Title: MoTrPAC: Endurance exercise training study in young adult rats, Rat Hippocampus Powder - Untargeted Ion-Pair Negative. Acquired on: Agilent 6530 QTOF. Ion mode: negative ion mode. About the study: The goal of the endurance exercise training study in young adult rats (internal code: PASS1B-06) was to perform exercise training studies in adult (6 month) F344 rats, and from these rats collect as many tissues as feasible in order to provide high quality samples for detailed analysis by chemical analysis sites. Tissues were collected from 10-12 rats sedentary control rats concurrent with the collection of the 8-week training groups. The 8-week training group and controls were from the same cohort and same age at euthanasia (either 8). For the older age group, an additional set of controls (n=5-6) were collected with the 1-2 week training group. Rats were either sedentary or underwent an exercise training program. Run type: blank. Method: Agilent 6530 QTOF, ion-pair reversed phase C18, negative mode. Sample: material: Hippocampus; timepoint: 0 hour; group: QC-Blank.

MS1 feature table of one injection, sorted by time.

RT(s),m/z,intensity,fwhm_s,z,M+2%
871,928.993,6.9e2,6,-,-
872,1034.014,1.8e3,28,-,-
872,988.013,1.7e3,14,1,-
872,388.238,1.6e3,4,-,-
872,1046.010,1.6e3,7,1,-
872,554.291,1.6e3,11,-,-
872,1151.022,1.5e3,6,-,-
872,1107.032,1.4e3,7,-,-
872,996.015,1.4e3,16,-,-
872,1129.006,1.3e3,7,-,-
872,1185.024,1.3e3,13,-,-
872,1044.003,1.3e3,7,-,-
872,1069.021,1.2e3,17,-,-
872,1087.021,1.2e3,14,-,-
872,1175.036,8.7e2,16,-,-
873,1014.018,1.6e3,22,1,101
873,495.304,1.4e3,15,-,-
873,970.014,1.4e3,20,1,-
873,727.576,1.4e3,8,-,-
873,586.313,1.3e3,8,-,-
873,994.019,1.3e3,17,-,-
873,1103.022,1.1e3,10,-,-
873,932.016,9.6e2,12,-,-
873,890.005,6.8e2,7,-,-
873,1082.698,6.3e2,5,-,-
874,1170.035,1.6e3,22,-,-
874,1112.033,1.5e3,15,-,-
874,1052.023,1.5e3,19,-,-
874,727.626,1.3e3,7,-,-
874,728.580,1.2e3,6,-,-
874,1023.026,1.1e3,20,-,-
874,942.018,9.3e2,14,-,-
874,132.920,9.1e2,12,-,-
874,944.009,8.5e2,16,-,-
875,1124.038,1.7e3,6,-,-
875,112.986,1.6e3,17,-,-
875,1155.030,1.5e3,12,1,-
875,1114.036,1.4e3,9,-,-
875,1092.032,1.4e3,14,-,-
875,574.307,1.3e3,15,-,-
875,993.009,1.2e3,7,-,-
875,1065.011,9.8e2,14,-,-
875,1042.018,9.7e2,9,-,-
875,997.021,9.1e2,11,-,-
875,1021.037,8.7e2,9,-,-
875,926.019,8.3e2,13,-,-
876,1144.034,1.6e3,16,-,-
876,1074.036,1.6e3,8,1,-
876,1000.034,1.6e3,10,-,-
876,1110.041,1.5e3,13,-,-
876,1040.035,1.5e3,15,-,-
876,1082.036,1.4e3,13,-,-
876,512.308,1.4e3,12,-,-
876,1070.032,1.3e3,11,-,-
876,1156.193,1.3e3,9,-,-
876,1160.042,1.3e3,15,-,-
876,1120.042,1.2e3,8,-,-
876,578.379,1.2e3,11,-,-
876,908.013,1.1e3,18,-,-
876,1194.040,1.1e3,18,-,-
876,558.291,9.5e2,8,-,-
876,1109.068,8.8e2,10,-,-
876,1105.034,7.9e2,7,-,-
877,468.283,1.7e3,23,-,-
877,1116.036,1.4e3,15,-,-
877,323.169,1.3e3,12,-,-
877,1072.042,1.3e3,10,-,-
877,1048.032,1.3e3,16,-,-
877,557.178,1.3e3,10,-,-
877,1046.028,1.2e3,11,-,-
877,1183.042,1.1e3,9,-,-
877,1189.043,9.9e2,8,-,-
877,1067.035,9.3e2,8,-,-
877,1147.032,9.1e2,10,-,-
877,1181.031,8.9e2,13,-,-
877,642.153,8.7e2,8,-,-
877,962.019,8.3e2,16,-,-
877,914.019,7.9e2,15,-,-
877,959.031,7.8e2,10,-,-
877,878.998,7.2e2,12,-,-
878,824.555,1.7e3,8,1,-
878,1096.039,1.5e3,7,-,-
878,607.378,1.5e3,10,-,-
878,1150.043,1.5e3,15,-,-
878,1158.036,1.4e3,11,-,-
878,1148.049,1.4e3,7,-,-
878,1088.033,1.3e3,21,-,-
878,1130.045,1.2e3,10,-,-
878,823.034,1.2e3,12,-,-
878,602.330,1.2e3,11,-,-
878,472.338,1.1e3,22,-,-
878,542.314,1.1e3,8,-,-
878,481.298,1.1e3,4,-,-
878,976.018,1.0e3,23,-,-
878,1113.030,1.0e3,12,-,-
878,1020.025,9.1e2,21,-,-
878,374.164,9.1e2,8,-,-
878,924.016,8.2e2,8,-,-
878,503.383,8.1e2,10,-,-
878,928.024,7.7e2,6,-,-
879,1056.020,1.0e3,13,-,-
879,1193.030,8.6e2,12,-,-
880,1172.045,1.6e3,8,-,-
880,1084.031,1.4e3,12,-,-
880,565.333,1.4e3,13,-,-
880,1136.038,1.3e3,16,-,-
880,554.455,1.3e3,13,-,-
880,902.259,1.3e3,8,-,-
880,560.152,1.2e3,13,-,-
880,1167.038,1.2e3,12,-,-
880,979.488,1.2e3,6,-,-
880,558.430,1.1e3,8,-,-
880,1013.002,8.2e2,7,-,-
880,1071.027,8.1e2,19,-,-
880,631.309,7.6e2,7,-,-
880,1032.266,7.1e2,10,-,-
880,644.335,6.7e2,10,-,-
881,563.127,1.4e3,8,-,-
881,1124.025,1.4e3,18,-,-
881,1096.024,1.4e3,12,-,-
881,1174.023,1.2e3,12,-,-
881,573.353,1.2e3,6,-,-
881,1104.022,1.1e3,12,-,-
881,1178.030,1.1e3,11,1,-
881,1016.033,1.1e3,6,-,-
881,551.324,1.1e3,25,-,-
881,952.027,9.3e2,6,-,-
881,1011.038,9.1e2,8,-,-
881,490.367,8.4e2,18,-,-
881,1137.021,8.3e2,9,-,-
881,1103.038,8.2e2,11,-,-
881,1149.436,7.9e2,6,-,-
881,546.278,7.8e2,7,-,-
881,1002.028,7.8e2,12,-,-
881,1083.017,7.2e2,17,-,-
881,601.424,6.5e2,9,-,-
881,1009.024,6.2e2,11,-,-
882,1062.022,1.5e3,10,-,-
882,397.227,1.2e3,7,-,-
882,648.318,1.2e3,11,-,-
882,637.063,9.9e2,11,-,-
882,1018.017,9.2e2,8,-,-
882,568.360,8.7e2,6,-,-
882,568.316,7.9e2,6,-,-
882,1121.021,7.8e2,10,-,-
882,633.279,7.8e2,21,-,-
882,1045.024,7.0e2,7,-,-
882,636.007,6.1e2,14,-,-
883,402.298,1.1e3,9,-,-
883,966.008,9.4e2,7,-,-
883,1139.026,7.2e2,14,-,-
884,992.004,1.6e3,27,-,-
884,807.019,1.1e3,18,-,-
884,1039.023,1.0e3,9,-,-
884,492.322,9.7e2,19,-,-
884,598.970,9.1e2,13,-,-
884,919.024,8.8e2,6,-,-
884,1189.031,8.6e2,8,-,-
884,1146.157,7.4e2,9,-,-
884,1187.027,7.4e2,7,-,-
884,1119.019,6.8e2,6,-,-
884,1057.034,6.3e2,7,-,-
885,528.474,1.4e3,7,-,-
885,441.252,1.1e3,5,-,-
885,1078.018,1.0e3,13,-,-
885,928.008,9.5e2,17,-,-
885,1171.047,6.9e2,6,-,-
885,1066.941,6.0e2,7,-,-
886,485.279,1.5e3,14,-,-
886,298.156,1.1e3,7,-,-
886,1128.013,1.1e3,6,-,-
886,413.327,1.0e3,24,-,-
886,1110.023,1.0e3,9,-,-
886,956.008,8.8e2,22,-,-
886,619.295,7.4e2,10,-,-
886,465.307,6.9e2,7,-,-
886,884.613,6.7e2,6,-,-
887,568.269,1.1e3,6,-,-
887,1154.019,1.0e3,4,-,-
887,636.010,8.7e2,30,-,-
887,896.978,7.4e2,36,-,-
887,1197.020,6.9e2,8,-,-
887,1147.015,6.5e2,12,-,-
887,1055.028,6.4e2,7,-,-
887,1153.029,6.3e2,15,-,-
888,829.296,1.2e3,14,-,-
888,1180.031,1.0e3,15,-,-
888,1166.025,9.9e2,16,-,-
888,637.360,9.6e2,16,-,-
888,1163.025,8.9e2,8,-,-
888,1169.204,8.8e2,16,-,-
888,1084.229,8.8e2,16,-,-
888,999.248,8.8e2,16,-,-
888,429.340,8.7e2,11,-,-
888,1194.016,8.4e2,22,-,-
888,1068.008,8.0e2,16,-,-
888,1082.016,7.5e2,13,-,-
888,834.043,6.4e2,12,-,-
889,632.279,1.7e3,23,-,-
889,571.334,1.5e3,18,-,-
